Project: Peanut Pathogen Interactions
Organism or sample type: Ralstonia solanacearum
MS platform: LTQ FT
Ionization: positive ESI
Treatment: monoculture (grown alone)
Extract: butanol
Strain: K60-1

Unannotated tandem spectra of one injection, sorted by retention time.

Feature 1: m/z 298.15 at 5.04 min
289.275 10
281.026 12
280.062 50
279.148 13
270.126 10
266.077 14
265.126 14
254.045 10
252.020 14
251.092 6
238.065 5
225.083 4
224.037 16
223.124 5
208.175 5
186.210 27
184.136 5
162.993 9
158.087 23
140.058 5
135.921 100
122.956 16

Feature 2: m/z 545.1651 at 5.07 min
528.292 27
527.223 59
513.282 31
509.356 26
508.249 18
507.277 98
503.254 35
501.237 37
485.190 14
473.265 10
472.372 100
471.294 10
457.206 43
425.206 21
419.180 15
415.126 11
406.382 18
405.215 13
375.309 21
349.287 13
323.277 23
305.173 13

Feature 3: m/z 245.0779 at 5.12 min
236.781 7
229.067 55
228.124 100
227.198 61
218.081 5
217.060 5
211.170 4
201.134 6
200.088 5
187.135 4
186.131 5
183.136 6
175.067 7
157.072 4
146.921 17
132.894 9
129.008 31
114.016 5
106.032 7
102.014 8
87.996 6

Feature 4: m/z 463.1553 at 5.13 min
447.163 15
446.172 70
445.199 64
432.229 12
431.185 41
425.287 14
420.187 14
419.162 49
405.218 12
403.196 13
391.181 14
390.221 12
377.199 23
375.234 17
349.149 22
338.150 16
337.115 100
333.146 13
305.022 18
282.153 26
215.128 13
198.996 19

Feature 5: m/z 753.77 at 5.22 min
736.328 26
735.277 57
723.417 8
722.281 6
721.336 73
717.482 15
710.452 11
709.205 40
695.314 10
693.358 15
691.446 10
681.255 7
680.427 12
679.356 100
665.370 15
637.415 7
595.290 11
565.313 7
553.363 8
552.352 6
551.190 10
507.385 7

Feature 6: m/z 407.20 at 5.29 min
390.103 12
389.116 62
388.243 24
375.198 33
374.288 9
371.091 25
369.957 18
363.118 51
361.164 17
360.249 11
350.277 10
349.245 100
346.955 41
333.251 11
331.116 27
319.061 11
305.206 15
294.125 11
293.150 10
266.145 68
248.119 33
213.111 9

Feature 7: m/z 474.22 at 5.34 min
457.160 41
456.235 100
455.230 71
441.219 11
438.160 12
437.240 10
431.196 18
430.193 11
429.189 18
427.173 10
418.112 10
417.225 10
415.210 17
414.273 23
411.357 10
395.045 20
371.199 15
360.254 15
342.977 22
331.149 10
263.087 22
163.061 23

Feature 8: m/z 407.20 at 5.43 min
390.195 14
389.207 66
388.471 39
375.148 32
371.116 20
369.706 17
363.145 45
362.165 11
361.159 19
360.314 14
350.169 16
349.170 100
346.901 42
333.011 14
331.122 29
305.160 12
294.103 16
293.106 10
279.175 11
266.109 66
248.084 43
213.154 12

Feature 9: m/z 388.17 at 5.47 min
379.316 13
378.653 29
371.152 51
370.233 100
356.121 14
355.262 16
352.024 13
344.194 20
342.146 17
332.162 18
331.390 12
328.210 13
317.114 15
312.322 18
288.163 18
285.307 29
270.092 21
260.185 19
255.947 24
243.155 14
242.064 20
128.981 40

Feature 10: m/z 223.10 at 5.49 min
214.170 25
208.118 8
207.071 46
204.967 67
195.098 22
193.974 8
192.906 20
190.957 15
181.087 24
178.939 23
177.038 100
174.986 10
167.124 11
166.023 26
165.054 8
157.151 7
153.063 21
145.033 6
125.089 13
123.065 9
119.980 8
106.967 7

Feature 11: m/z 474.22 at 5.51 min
464.547 20
457.097 48
456.193 100
455.233 86
441.176 22
438.221 12
437.215 18
431.227 16
430.214 14
429.170 19
427.221 12
417.152 14
415.215 19
414.263 34
413.251 12
395.077 18
360.219 20
357.083 12
343.128 19
342.148 12
263.095 28
162.989 20

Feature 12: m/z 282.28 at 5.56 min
266.080 5
265.191 100
264.258 8
250.227 36
247.161 79
226.100 4
212.219 4
198.141 5
191.174 6
177.080 5
163.006 9
151.101 5
149.063 7
141.990 4
135.036 4
123.020 5
108.930 4

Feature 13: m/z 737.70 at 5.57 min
720.318 26
719.286 100
705.310 62
701.377 10
693.318 31
692.703 9
691.328 14
680.510 8
679.442 19
677.363 13
675.347 8
665.299 9
663.369 27
649.242 17
635.475 11
591.275 8
551.328 16
549.392 9
509.276 17
508.333 14
507.232 15
481.359 8

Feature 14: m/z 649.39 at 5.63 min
632.289 20
631.249 92
630.247 100
617.366 25
616.278 35
606.429 24
605.281 39
604.413 31
591.300 18
589.282 19
575.353 23
571.091 29
561.316 22
560.341 26
547.323 28
531.258 23
528.447 25
507.259 19
463.283 33
437.189 32
420.193 67
419.180 64

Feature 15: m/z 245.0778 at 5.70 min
229.180 69
228.113 100
227.184 60
218.075 7
217.125 5
212.015 5
202.094 6
200.022 6
187.119 6
186.172 8
183.061 5
175.082 7
156.986 7
147.030 14
132.946 8
129.046 37
106.005 7
102.004 6
87.942 5
85.959 7
83.922 6

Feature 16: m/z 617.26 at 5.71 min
600.230 32
599.269 78
598.300 100
588.278 25
584.414 26
573.298 25
572.424 27
560.472 20
559.404 17
544.280 25
543.324 24
529.394 19
528.403 17
503.382 18
497.359 53
475.366 34
459.311 44
437.212 17
375.183 76
349.122 31
332.140 55
331.144 75

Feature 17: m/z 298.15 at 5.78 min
288.740 17
281.143 11
280.117 47
279.239 21
270.115 12
269.113 7
268.184 6
266.099 16
265.127 19
255.203 6
254.092 13
252.083 12
251.170 7
238.001 6
225.119 6
224.039 25
223.037 7
186.110 26
162.959 9
158.038 26
135.933 100
123.067 23

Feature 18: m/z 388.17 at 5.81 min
378.813 27
373.070 14
371.231 29
370.247 100
369.337 32
360.210 15
356.212 13
355.360 14
352.146 13
344.171 18
342.143 14
332.207 16
331.181 18
317.221 15
288.140 20
285.298 22
274.210 15
270.169 20
256.088 20
243.085 13
157.033 17
129.040 30

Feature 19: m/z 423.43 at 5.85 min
406.307 100
405.161 16
391.201 7
365.154 6
350.231 30
123.064 6

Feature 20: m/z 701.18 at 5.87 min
683.362 12
682.337 11
669.344 5
668.377 7
657.418 8
613.484 10
491.262 4
419.227 100
375.206 10

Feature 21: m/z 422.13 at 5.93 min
412.494 5
404.155 30
403.213 13
389.193 5
386.231 6
378.191 6
377.200 22
376.230 10
375.218 6
361.198 4
349.181 17
347.214 6
338.257 7
322.085 15
321.099 100
305.130 5
221.070 6
202.978 6
146.856 14

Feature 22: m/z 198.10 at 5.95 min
189.932 8
187.854 9
183.076 6
180.990 26
180.073 79
173.899 5
171.031 17
169.890 100
168.058 5
157.082 6
155.966 29
153.983 24
153.165 15
152.024 38
141.016 7
129.880 5
127.997 8
110.078 11
107.992 5
99.949 53
85.017 5
84.074 12

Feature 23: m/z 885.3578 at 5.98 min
807.205 68
767.173 100
729.275 4
689.200 29
649.177 33

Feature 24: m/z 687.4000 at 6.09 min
670.277 18
669.368 100
668.542 47
655.539 23
654.596 21
651.318 14
643.301 36
642.547 16
641.452 11
631.339 9
627.250 13
613.432 16
600.383 10
599.150 21
571.177 9
525.406 20
459.252 46
458.539 10
433.216 10
419.213 23
375.102 25
349.146 9

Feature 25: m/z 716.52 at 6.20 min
706.993 24
699.408 59
698.365 100
697.648 46
684.413 31
683.667 20
681.379 25
680.278 79
679.379 47
673.357 47
672.345 88
671.306 31
670.350 24
629.304 46
628.438 26
575.439 24
547.310 23
463.328 95
460.261 47
459.194 51
419.210 99
374.078 36

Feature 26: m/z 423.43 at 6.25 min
406.288 100
405.177 16
391.149 7
365.120 5
350.213 29
284.268 5
123.047 7

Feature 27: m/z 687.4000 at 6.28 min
670.283 11
669.329 100
668.516 31
655.361 22
654.429 19
651.296 11
643.429 29
642.568 13
641.479 9
640.443 8
631.396 11
630.287 8
629.284 7
627.280 8
625.315 9
613.381 8
601.426 9
599.440 14
525.385 12
459.215 41
419.205 27
375.273 19

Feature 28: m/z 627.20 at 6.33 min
617.415 7
609.238 39
608.317 45
595.225 8
594.278 17
592.259 10
591.302 100
590.564 17
583.304 15
582.262 18
581.408 7
569.335 18
554.384 7
551.289 8
539.262 31
537.402 14
526.283 6
514.265 8
498.464 7
438.214 16
437.209 6
331.172 7

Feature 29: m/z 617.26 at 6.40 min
607.675 17
600.429 22
599.269 66
598.274 100
585.443 12
584.264 27
573.285 24
572.306 25
571.602 17
560.316 19
544.418 11
543.414 24
542.336 19
529.350 17
517.215 12
503.384 15
501.286 15
497.380 30
459.242 13
375.206 49
332.196 18
331.148 27

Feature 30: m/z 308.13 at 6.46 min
305.308 49
303.285 29
298.853 24
291.186 20
290.198 100
289.314 59
281.061 16
280.107 44
272.053 29
264.060 23
263.139 40
262.100 16
251.212 34
247.033 22
235.167 30
234.044 59
233.110 17
224.011 17
223.158 29
209.143 30
207.123 16
195.071 39

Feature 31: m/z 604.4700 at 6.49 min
587.274 16
586.262 23
585.327 43
575.190 9
573.365 8
571.289 17
562.461 8
561.430 37
560.240 11
559.281 21
545.402 9
530.324 9
523.364 21
515.360 15
484.424 13
483.307 47
415.256 8
393.308 12
376.298 9
375.169 100
349.154 8
331.176 9

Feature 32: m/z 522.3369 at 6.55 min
514.028 8
506.242 10
505.237 35
504.537 18
491.342 10
490.365 17
479.223 66
478.548 12
477.181 10
465.135 9
464.258 17
463.242 100
461.035 8
449.311 14
437.157 55
435.198 11
420.360 9
419.310 17
393.292 20
375.329 12
349.277 10
298.340 53

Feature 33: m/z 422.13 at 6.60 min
404.184 22
403.201 14
389.129 4
378.131 6
377.156 28
376.242 9
375.109 7
349.180 20
347.135 7
338.159 5
322.116 13
321.110 100
305.143 6
221.098 6
202.926 7
146.876 16

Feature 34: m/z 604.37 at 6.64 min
587.255 16
586.300 36
585.339 65
572.378 11
571.329 33
567.238 11
561.337 34
560.340 14
559.297 36
557.263 18
545.299 13
530.421 28
523.249 15
515.359 17
484.361 20
483.303 55
459.292 11
419.201 12
393.263 15
376.296 22
375.193 100
349.229 24

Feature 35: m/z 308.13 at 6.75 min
305.293 45
303.134 18
298.966 30
291.320 18
290.187 100
289.240 72
280.088 30
265.102 24
264.162 22
263.127 30
261.310 21
251.942 24
251.123 26
250.313 17
249.219 23
247.072 24
237.129 35
235.213 36
234.028 83
233.184 33
223.157 23
195.033 47

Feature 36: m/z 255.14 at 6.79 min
238.080 34
237.008 60
226.954 15
223.196 9
218.970 4
213.076 8
211.988 6
211.073 13
209.004 13
197.076 5
196.077 41
195.028 100
194.056 46
185.059 5
99.984 38

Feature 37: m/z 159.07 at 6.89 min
116.849 42
98.890 100

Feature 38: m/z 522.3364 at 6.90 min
513.999 10
505.281 39
504.469 25
491.363 17
490.335 12
479.252 60
477.276 10
467.192 7
465.307 10
464.343 9
463.201 100
461.376 7
449.229 21
448.303 8
437.219 52
435.173 11
419.262 20
393.169 35
375.199 10
349.280 22
299.256 9
270.293 42

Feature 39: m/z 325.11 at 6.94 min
308.116 25
307.112 100
297.172 20
295.122 17
293.173 32
292.113 12
289.249 16
287.194 67
281.205 31
280.200 12
279.184 50
278.310 15
269.141 12
252.105 11
251.119 40
250.114 90
212.110 18
194.029 13
166.987 19
165.980 13
138.988 14
122.050 16

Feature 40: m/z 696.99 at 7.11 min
679.298 84
678.288 100
665.424 30
664.369 62
653.314 42
652.367 39
651.415 12
639.332 16
638.313 12
637.298 13
636.332 21
635.344 16
634.254 17
609.410 21
608.489 14
597.266 12
595.287 12
551.334 11
508.252 41
507.397 20
419.281 18
415.142 57

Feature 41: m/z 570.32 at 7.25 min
553.164 14
552.235 53
551.292 76
537.223 28
534.271 12
533.299 13
526.315 22
525.162 63
514.429 12
497.305 14
496.271 16
495.214 16
481.380 16
437.297 19
435.243 22
419.307 42
312.303 81
311.308 71
288.154 13
287.124 100
285.235 70
284.219 82

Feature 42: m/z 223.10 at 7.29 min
213.962 8
207.063 34
204.955 64
195.049 17
193.145 8
191.037 19
180.986 10
179.039 5
178.072 6
177.049 100
175.010 8
167.112 15
166.077 25
165.180 5
161.132 4
153.079 13
151.128 5
149.002 7
124.917 14
120.034 5
109.098 5

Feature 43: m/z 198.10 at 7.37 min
187.929 18
181.104 13
180.030 49
173.926 7
170.039 100
169.000 10
168.005 8
156.026 16
154.922 12
154.007 8
153.093 5
152.002 24
141.135 4
129.939 6
127.948 9
99.928 14
83.970 4

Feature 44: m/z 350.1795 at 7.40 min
333.168 27
332.270 23
323.203 5
322.091 8
321.013 5
319.243 11
318.296 5
315.131 5
307.086 10
306.050 9
305.160 15
304.187 53
293.982 5
291.050 5
288.189 6
282.256 16
275.000 18
272.919 7
238.046 9
223.057 5
210.013 100
192.051 33

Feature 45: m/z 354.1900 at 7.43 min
338.998 5
337.147 17
336.377 12
309.146 6
284.799 26
281.086 6
266.955 100

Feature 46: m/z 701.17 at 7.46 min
683.332 14
682.285 12
669.469 6
668.467 10
657.381 8
656.409 5
613.385 11
459.293 4
419.212 100
375.197 7

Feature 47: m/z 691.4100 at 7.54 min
673.259 39
672.602 17
659.484 18
658.494 11
649.412 16
647.166 29
631.186 78
630.464 17
603.442 12
571.289 23
547.283 16
529.173 92
528.155 23
527.161 18
511.217 69
510.145 20
509.056 20
503.389 25
463.203 100
419.225 16
375.160 12
349.158 14

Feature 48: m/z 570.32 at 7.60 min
553.352 10
552.194 31
551.206 50
537.269 22
526.347 11
525.269 48
509.247 8
507.275 11
496.295 9
481.273 13
456.204 8
437.198 13
435.237 27
419.147 24
313.320 14
312.340 37
311.236 40
287.091 100
285.255 31
284.267 33
283.299 9
261.045 11

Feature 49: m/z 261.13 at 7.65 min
244.077 55
243.084 100
242.169 27
233.001 10
229.052 16
225.053 7
218.953 18
217.003 11
215.153 9
204.974 18
201.021 21
188.013 6
177.042 7
147.944 27
146.993 14
139.019 12
135.934 6
131.908 5
130.055 41
128.966 77
84.986 6
83.963 14

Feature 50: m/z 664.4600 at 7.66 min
608.245 25
607.258 100
552.242 11
551.211 35

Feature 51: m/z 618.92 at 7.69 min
601.231 60
600.305 100
587.295 20
586.332 25
575.246 21
574.324 20
573.544 20
561.334 21
555.187 28
547.370 20
545.367 17
531.327 20
529.214 17
505.414 19
503.285 20
499.334 63
498.331 28
455.253 32
437.265 17
419.239 68
375.414 29
309.328 17

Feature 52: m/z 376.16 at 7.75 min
358.188 37
302.131 100
293.178 85
275.156 7
209.054 23

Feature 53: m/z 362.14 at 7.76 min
353.043 22
345.125 25
344.120 92
343.138 100
331.142 12
330.134 12
329.130 24
317.121 23
315.110 22
302.142 13
287.026 13
281.126 16
272.038 48
261.162 20
249.134 33
242.254 20
233.047 20
230.964 27
175.090 12
157.009 13
147.040 13
128.962 34

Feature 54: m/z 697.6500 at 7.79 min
680.343 13
679.306 100
669.371 7
665.349 45
661.244 8
654.348 6
653.273 28
651.398 11
639.475 11
637.218 12
635.137 9
623.248 8
609.224 22
595.444 10
565.317 7
521.224 8
507.356 7
481.307 7
479.334 10
419.334 12
415.159 43
311.373 6

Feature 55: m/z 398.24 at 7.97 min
389.028 19
383.218 33
382.242 20
381.266 23
380.213 100
379.328 18
370.369 12
368.180 10
366.309 18
365.434 15
361.993 15
354.254 10
352.156 49
341.261 9
324.173 13
315.072 21
309.292 10
285.208 12
282.041 17
281.094 10
267.099 13
210.129 17

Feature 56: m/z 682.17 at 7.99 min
664.363 22
663.361 79
653.434 15
649.405 100
645.450 21
639.408 13
637.317 52
635.280 21
623.480 17
621.154 26
609.431 12
607.390 29
595.298 15
593.311 22
551.448 13
550.808 13
525.367 22
509.386 20
507.322 37
463.175 45
437.255 13
419.302 14

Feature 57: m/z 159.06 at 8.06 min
116.920 44
98.908 100

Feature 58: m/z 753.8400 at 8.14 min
736.371 41
735.306 100
725.354 11
723.341 10
722.434 13
721.370 84
717.579 16
710.412 25
709.324 55
708.701 12
707.481 17
696.356 11
695.390 16
693.216 28
691.159 10
680.492 18
679.438 80
665.451 14
651.258 11
595.427 17
591.424 10
507.098 12

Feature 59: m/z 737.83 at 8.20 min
720.323 31
719.322 100
706.459 9
705.293 53
701.419 11
694.282 9
693.297 32
691.369 13
680.537 8
679.456 19
677.275 20
675.411 10
663.422 19
649.388 8
638.538 9
635.314 9
607.247 14
551.336 11
549.448 8
509.310 11
508.358 9
507.332 10

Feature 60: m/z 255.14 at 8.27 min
240.171 7
238.177 44
237.032 75
227.077 19
225.133 4
223.187 9
221.058 4
213.101 9
211.990 7
211.042 15
209.143 14
198.914 9
197.000 4
196.055 42
195.040 100
194.029 53
183.062 5
181.123 5
155.986 6
99.978 38

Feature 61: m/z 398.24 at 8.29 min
389.283 24
383.095 32
382.245 23
381.146 18
380.190 100
379.407 30
366.180 22
365.208 13
362.096 14
352.210 41
324.190 19
315.042 29
285.143 10
283.194 12
282.077 17
267.988 10
267.088 20
265.766 11
236.153 11
212.104 11
210.031 27
194.096 10

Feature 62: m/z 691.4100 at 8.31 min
673.356 48
672.669 23
659.351 19
649.468 16
647.301 20
631.078 93
629.118 11
571.351 23
547.206 11
529.157 82
528.122 28
527.204 24
511.107 75
510.128 23
509.061 19
503.187 21
463.222 100
367.100 13
366.079 12
364.981 14
349.040 14
347.103 17

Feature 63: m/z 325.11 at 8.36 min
308.086 17
307.056 100
306.135 34
297.079 28
295.007 11
293.106 22
292.144 11
289.142 10
287.093 50
281.139 27
279.110 33
278.261 11
269.112 12
265.078 15
251.159 30
250.110 74
237.063 12
212.001 12
194.164 12
167.072 15
138.970 12
122.041 11
